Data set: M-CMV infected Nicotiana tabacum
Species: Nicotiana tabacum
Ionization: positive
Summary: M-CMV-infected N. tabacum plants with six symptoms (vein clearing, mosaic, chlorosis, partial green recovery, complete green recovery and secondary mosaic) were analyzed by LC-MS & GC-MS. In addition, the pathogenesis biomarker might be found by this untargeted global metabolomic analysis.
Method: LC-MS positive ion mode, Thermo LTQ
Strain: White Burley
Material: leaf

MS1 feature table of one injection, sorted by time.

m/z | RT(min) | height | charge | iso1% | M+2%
925.8 | 5.87 | 2.3e4 | - | - | -
863.7 | 5.87 | 1.8e4 | - | - | -
778.6 | 5.88 | 4.5e4 | 1 | 31 | -
936.8 | 5.88 | 3.7e4 | - | - | -
932.8 | 5.88 | 3.6e4 | - | - | -
518.3 | 5.88 | 3.3e4 | - | - | -
776.0 | 5.88 | 2.7e4 | 1 | 48 | -
322.4 | 5.88 | 2.5e4 | - | - | -
807.4 | 5.88 | 2.1e4 | - | - | -
774.8 | 5.88 | 2.1e4 | - | - | -
523.7 | 5.88 | 1.8e4 | - | - | -
922.7 | 5.88 | 1.7e4 | - | - | -
800.6 | 5.89 | 1.8e4 | - | - | -
646.5 | 5.89 | 1.8e4 | - | - | -
780.6 | 5.89 | 1.6e4 | 1 | 74 | -
826.8 | 5.89 | 1.6e4 | - | - | -
983.9 | 5.89 | 1.5e4 | 1 | 53 | -
300.3 | 5.89 | 2.8e4 | - | - | -
362.3 | 5.89 | 2.0e4 | - | - | -
959.7 | 5.89 | 2.0e4 | - | - | -
785.8 | 5.89 | 1.8e4 | - | - | -
730.6 | 5.89 | 1.8e4 | 1 | 71 | -
641.8 | 5.90 | 2.8e4 | - | - | -
644.3 | 5.90 | 1.8e4 | - | - | -
643.2 | 5.90 | 1.6e4 | - | - | -
934.0 | 5.91 | 2.2e4 | - | - | -
848.2 | 5.91 | 2.2e4 | - | - | -
667.6 | 5.91 | 2.0e4 | - | - | -
788.3 | 5.92 | 7.6e4 | - | - | -
227.0 | 5.92 | 2.9e4 | - | - | -
295.0 | 5.92 | 2.4e4 | - | - | -
891.9 | 5.92 | 2.0e4 | - | - | -
858.6 | 5.92 | 1.6e4 | - | - | -
568.6 | 5.92 | 8.6e4 | 1 | 40 | -
636.5 | 5.92 | 5.9e4 | 1 | 53 | -
599.4 | 5.92 | 5.1e4 | 1 | 59 | -
551.6 | 5.92 | 4.9e4 | 1 | 38 | -
811.8 | 5.93 | 6.7e4 | - | - | -
368.6 | 5.93 | 3.4e4 | - | - | -
687.2 | 5.93 | 2.8e4 | - | - | -
160.5 | 5.93 | 2.7e4 | - | - | -
638.5 | 5.94 | 3.2e4 | 1 | 66 | -
805.9 | 5.94 | 2.7e4 | - | - | -
975.7 | 5.94 | 2.2e4 | - | - | -
689.8 | 5.94 | 1.7e4 | - | - | -
621.6 | 5.94 | 1.6e4 | - | - | -
854.5 | 5.95 | 3.2e4 | - | - | -
970.3 | 5.95 | 2.1e4 | - | - | -
623.7 | 5.95 | 1.8e4 | - | - | -
369.5 | 5.96 | 7.6e4 | 1 | 35 | -
687.8 | 5.96 | 7.4e4 | 1 | 55 | -
647.7 | 5.96 | 7.0e4 | - | - | -
888.4 | 5.96 | 4.9e4 | - | - | -
928.1 | 5.96 | 2.9e4 | - | - | -
819.9 | 5.96 | 2.9e4 | - | - | -
859.8 | 5.96 | 2.8e4 | - | - | -
303.5 | 5.96 | 2.4e4 | - | - | -
674.8 | 5.96 | 2.2e4 | - | - | -
890.4 | 5.96 | 2.0e4 | - | - | -
763.7 | 5.96 | 1.8e4 | - | - | -
807.0 | 5.96 | 1.7e4 | - | - | -
624.4 | 5.96 | 1.6e4 | - | - | -
903.0 | 5.97 | 4.8e4 | - | - | -
672.8 | 5.97 | 4.6e4 | 1 | 60 | -
929.9 | 5.97 | 4.1e4 | - | - | -
881.3 | 5.97 | 3.3e4 | - | - | -
647.0 | 5.97 | 3.2e4 | - | - | -
958.5 | 5.97 | 2.9e4 | - | - | -
928.9 | 5.97 | 2.8e4 | - | - | -
671.8 | 5.97 | 2.8e4 | - | - | -
685.6 | 5.97 | 2.4e4 | 1 | 68 | -
660.5 | 5.97 | 2.3e4 | 1 | 46 | -
954.8 | 5.97 | 2.3e4 | - | - | -
306.5 | 5.97 | 2.3e4 | - | - | -
893.6 | 5.97 | 2.1e4 | - | - | -
946.7 | 5.97 | 2.0e4 | - | - | -
579.8 | 5.97 | 1.6e4 | - | - | -
956.4 | 5.97 | 7.7e4 | 1 | 54 | -
705.2 | 5.97 | 2.2e4 | - | - | -
670.8 | 5.97 | 2.2e4 | - | - | -
601.7 | 5.97 | 1.9e4 | - | - | -
830.0 | 5.97 | 1.7e4 | - | - | -
865.1 | 5.98 | 3.9e4 | - | - | -
613.7 | 5.99 | 7.3e4 | 1 | 35 | 19
413.4 | 6.00 | 4.9e4 | 1 | 23 | -
865.4 | 6.00 | 3.4e4 | 1 | 62 | -
652.6 | 6.00 | 2.7e4 | - | - | -
310.5 | 6.00 | 4.7e4 | - | - | -
407.8 | 6.00 | 3.2e4 | - | - | -
407.0 | 6.00 | 1.9e4 | - | - | -
804.6 | 6.02 | 2.0e4 | - | - | -
929.8 | 6.02 | 1.7e4 | - | - | -
679.2 | 6.02 | 1.7e4 | - | - | -
449.2 | 6.03 | 2.3e4 | - | - | -
960.4 | 6.03 | 2.2e4 | - | - | -
721.8 | 6.03 | 5.2e4 | 1 | 45 | 21
736.1 | 6.03 | 2.8e4 | - | - | -
672.3 | 6.03 | 2.5e4 | - | - | -
782.6 | 6.03 | 2.1e4 | 1 | 33 | -
271.3 | 6.03 | 2.1e4 | - | - | -
450.2 | 6.03 | 1.9e4 | - | - | -
940.0 | 6.03 | 1.7e4 | - | - | -
934.7 | 6.03 | 1.6e4 | - | - | -
696.7 | 6.03 | 1.5e4 | - | - | -
658.5 | 6.04 | 3.8e4 | - | - | -
659.3 | 6.04 | 2.6e4 | - | - | -
160.4 | 6.04 | 2.4e4 | - | - | -
844.3 | 6.04 | 2.1e4 | - | - | -
733.7 | 6.04 | 2.0e4 | - | - | -
847.6 | 6.04 | 1.7e4 | - | - | -
686.5 | 6.04 | 1.6e4 | - | - | -
607.7 | 6.05 | 2.7e4 | 1 | 49 | -
822.8 | 6.05 | 1.8e4 | - | - | -
901.3 | 6.05 | 1.6e4 | - | - | -
964.8 | 6.05 | 1.5e4 | - | - | -
910.5 | 6.05 | 4.3e4 | - | - | -
902.4 | 6.05 | 3.9e4 | - | - | -
680.2 | 6.05 | 3.0e4 | - | - | -
829.6 | 6.05 | 1.6e4 | - | - | -
295.1 | 6.05 | 1.6e4 | - | - | -
904.8 | 6.06 | 6.6e4 | - | - | -
303.5 | 6.06 | 4.6e4 | - | - | -
671.6 | 6.06 | 3.7e4 | - | - | -
672.9 | 6.06 | 3.2e4 | 1 | 58 | -
664.0 | 6.06 | 2.8e4 | - | - | -
702.6 | 6.06 | 2.8e4 | - | - | -
936.9 | 6.06 | 2.0e4 | - | - | -
927.1 | 6.06 | 1.9e4 | - | - | -
983.9 | 6.06 | 1.7e4 | 1 | 80 | -
336.4 | 6.07 | 5.1e4 | 1 | 34 | -
849.8 | 6.07 | 3.4e4 | - | - | -
665.5 | 6.07 | 3.4e4 | - | - | -
840.0 | 6.07 | 3.2e4 | - | - | -
885.5 | 6.07 | 2.8e4 | - | - | -
930.5 | 6.07 | 2.5e4 | - | - | -
670.7 | 6.07 | 2.4e4 | - | - | -
891.6 | 6.07 | 2.3e4 | 1 | 61 | -
821.8 | 6.07 | 2.1e4 | - | - | -
932.5 | 6.07 | 2.1e4 | - | - | -
959.5 | 6.07 | 2.0e4 | - | - | -
601.8 | 6.07 | 1.9e4 | - | - | -
935.9 | 6.07 | 1.9e4 | - | - | -
958.5 | 6.07 | 1.7e4 | - | - | -
705.7 | 6.08 | 7.9e4 | - | - | -
909.8 | 6.08 | 5.5e4 | - | - | -
853.7 | 6.08 | 3.6e4 | 1 | 53 | -
908.4 | 6.08 | 3.4e4 | - | - | -
888.7 | 6.08 | 3.2e4 | - | - | -
850.9 | 6.08 | 3.2e4 | - | - | -
851.9 | 6.08 | 2.9e4 | - | - | -
979.9 | 6.08 | 2.0e4 | - | - | -
593.6 | 6.08 | 2.0e4 | 1 | 50 | -
711.8 | 6.08 | 1.9e4 | - | - | -
192.2 | 6.08 | 1.9e4 | - | - | -
826.9 | 6.08 | 1.9e4 | - | - | -
462.2 | 6.08 | 1.8e4 | - | - | -
834.6 | 6.08 | 1.8e4 | 1 | 81 | -
667.7 | 6.08 | 1.6e4 | - | - | -
683.5 | 6.08 | 7.5e4 | - | - | -
707.4 | 6.08 | 3.9e4 | - | - | -
881.7 | 6.08 | 2.9e4 | - | - | -
926.6 | 6.08 | 1.7e4 | - | - | -
956.6 | 6.08 | 1.7e4 | - | - | -
937.8 | 6.08 | 1.6e4 | - | - | -
885.8 | 6.09 | 3.5e4 | - | - | -
877.6 | 6.09 | 2.0e4 | - | - | -
878.6 | 6.09 | 1.8e4 | - | - | -
192.9 | 6.09 | 1.6e4 | - | - | -
621.8 | 6.10 | 1.8e4 | - | - | -
454.2 | 6.11 | 4.2e4 | - | - | -
880.0 | 6.11 | 3.3e4 | - | - | -
842.6 | 6.11 | 3.2e4 | - | - | -
426.3 | 6.11 | 2.2e4 | - | - | -
777.7 | 6.11 | 1.6e4 | - | - | -
857.2 | 6.11 | 1.6e4 | - | - | -
790.5 | 6.11 | 7.9e4 | - | - | -
798.7 | 6.11 | 2.8e4 | - | - | -
799.8 | 6.11 | 2.5e4 | - | - | -
840.5 | 6.11 | 2.5e4 | - | - | -
690.5 | 6.11 | 1.9e4 | 1 | 51 | -
623.8 | 6.11 | 1.9e4 | - | - | -
557.2 | 6.11 | 1.7e4 | - | - | -
528.7 | 6.11 | 1.7e4 | 1 | 44 | -
510.5 | 6.11 | 1.6e4 | - | - | -
829.4 | 6.12 | 3.2e4 | - | - | -
796.7 | 6.12 | 2.3e4 | - | - | -
482.3 | 6.12 | 1.5e4 | - | - | -
408.1 | 6.13 | 4.5e4 | - | - | -
791.2 | 6.13 | 3.7e4 | - | - | -
776.6 | 6.13 | 1.8e4 | - | - | -
407.4 | 6.13 | 1.7e4 | - | - | -
613.3 | 6.13 | 4.8e4 | 1 | 50 | -
736.9 | 6.13 | 3.8e4 | 1 | 42 | -
393.7 | 6.13 | 2.2e4 | - | - | -
695.3 | 6.13 | 2.0e4 | - | - | -
819.6 | 6.13 | 1.7e4 | - | - | -
612.3 | 6.14 | 6.4e4 | - | - | -
908.1 | 6.14 | 4.4e4 | - | - | -
664.0 | 6.14 | 3.4e4 | - | - | -
962.8 | 6.14 | 1.7e4 | - | - | -
